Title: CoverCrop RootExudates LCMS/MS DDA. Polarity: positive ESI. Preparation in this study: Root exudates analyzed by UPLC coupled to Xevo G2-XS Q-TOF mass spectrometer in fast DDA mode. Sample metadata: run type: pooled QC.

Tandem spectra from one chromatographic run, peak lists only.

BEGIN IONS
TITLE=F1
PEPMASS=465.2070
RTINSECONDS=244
111.080 30
120.076 24
123.085 24
138.097 32
152.114 24
181.084 26
184.140 32
202.150 28
210.160 24
233.130 30
244.137 39
264.130 27
268.947 23
283.191 31
288.088 29
291.127 32
305.214 29
313.123 100
318.211 25
330.238 28
358.684 25
360.157 26
374.135 26
380.164 28
388.113 31
394.206 26
417.159 26
436.149 27
END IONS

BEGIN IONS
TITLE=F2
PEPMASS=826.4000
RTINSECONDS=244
393.695 9
397.124 8
506.178 10
613.205 6
637.332 7
640.641 10
658.342 7
677.784 6
682.674 6
689.807 7
707.377 7
717.866 4
720.848 5
728.358 7
739.350 17
739.862 13
744.899 7
745.373 5
760.866 4
774.875 6
775.400 15
788.885 15
789.395 14
789.879 14
801.496 9
814.694 7
820.735 5
826.403 100
END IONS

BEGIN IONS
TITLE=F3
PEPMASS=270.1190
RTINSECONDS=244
77.040 5
79.055 12
103.054 100
104.058 5
107.049 21
107.057 3
122.097 82
123.100 4
131.050 21
END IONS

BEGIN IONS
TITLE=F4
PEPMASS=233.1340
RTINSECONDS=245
91.058 9
102.063 5
108.081 14
108.092 7
115.028 5
134.100 8
135.058 5
135.087 6
135.122 4
136.087 9
145.104 4
146.075 4
150.093 9
151.087 100
151.098 15
152.087 6
169.075 4
174.120 5
176.152 14
181.094 5
188.116 4
190.126 5
203.156 4
204.083 4
205.169 4
206.152 6
216.178 7
233.134 5
END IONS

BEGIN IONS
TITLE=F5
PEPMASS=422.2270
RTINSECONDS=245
96.081 29
110.098 31
112.121 36
113.064 52
123.087 34
127.063 30
138.064 25
142.053 31
153.027 24
185.119 29
192.143 38
218.095 29
220.103 24
249.129 24
262.187 28
267.124 31
282.130 40
291.190 29
310.213 25
339.151 25
345.147 36
355.148 29
386.030 24
404.230 40
405.193 77
405.205 26
405.266 28
422.223 100
END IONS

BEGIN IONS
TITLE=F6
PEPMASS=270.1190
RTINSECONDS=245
77.040 3
79.056 10
103.055 100
104.061 5
105.075 2
107.050 21
122.097 77
123.105 5
131.049 19
END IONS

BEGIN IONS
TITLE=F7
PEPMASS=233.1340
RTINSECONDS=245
105.072 4
106.128 3
108.080 13
109.108 5
120.086 6
121.095 5
123.090 4
124.085 4
129.070 4
131.087 6
133.078 4
134.094 6
135.110 5
136.074 4
136.097 4
145.101 3
151.090 100
152.088 4
159.106 4
162.092 14
175.128 4
176.097 5
176.141 8
176.149 5
190.131 5
206.161 6
215.164 4
216.112 7
END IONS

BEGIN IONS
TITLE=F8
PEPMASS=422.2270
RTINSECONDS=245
111.055 48
125.099 47
139.998 48
160.075 53
190.058 60
224.129 52
227.074 53
230.131 52
249.148 67
281.151 84
287.101 47
304.144 49
321.167 51
323.202 67
333.969 51
337.119 58
351.063 55
366.216 71
366.263 70
378.180 59
381.156 51
404.150 62
404.268 54
404.279 49
405.141 53
405.215 58
405.280 52
406.133 100
END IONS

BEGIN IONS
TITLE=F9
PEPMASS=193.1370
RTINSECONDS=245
77.042 13
78.033 7
83.084 13
91.055 15
94.067 100
95.063 7
95.068 9
96.071 15
107.045 10
107.052 9
108.079 10
110.103 20
111.092 67
121.035 25
135.046 19
136.076 9
136.099 19
137.083 15
146.100 10
147.083 7
148.070 9
150.032 7
152.069 14
160.136 8
163.097 11
165.085 15
166.068 12
177.103 8
END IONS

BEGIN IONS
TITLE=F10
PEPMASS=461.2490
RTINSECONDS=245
99.084 20
135.115 43
144.076 24
144.113 19
150.060 42
156.136 21
174.094 19
174.150 20
186.125 18
192.165 100
194.161 22
205.094 18
243.076 24
263.114 20
274.156 31
276.124 17
344.215 22
349.169 21
358.138 26
379.188 39
399.202 23
400.207 20
400.251 20
415.251 23
440.308 18
444.259 23
444.352 23
452.911 18
END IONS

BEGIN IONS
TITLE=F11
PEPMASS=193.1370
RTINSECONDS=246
67.058 25
77.042 19
77.048 32
79.060 37
91.053 16
94.060 14
94.068 79
96.066 15
96.072 29
96.081 16
98.095 13
107.048 40
107.057 28
111.094 100
120.091 20
121.031 39
129.069 15
135.046 16
149.029 23
151.049 11
152.068 13
155.078 13
161.093 13
163.088 13
167.047 13
172.085 15
178.087 12
179.078 14
END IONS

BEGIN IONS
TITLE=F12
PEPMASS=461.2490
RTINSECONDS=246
72.087 84
95.093 61
97.066 41
101.061 39
116.106 45
117.071 66
125.066 67
159.101 40
169.105 45
174.145 100
180.084 48
189.076 48
189.129 69
192.162 100
203.092 41
212.122 47
224.072 46
245.094 54
273.154 51
285.157 45
309.133 75
370.077 45
399.345 56
420.134 41
421.019 45
425.209 57
443.232 44
444.284 45
END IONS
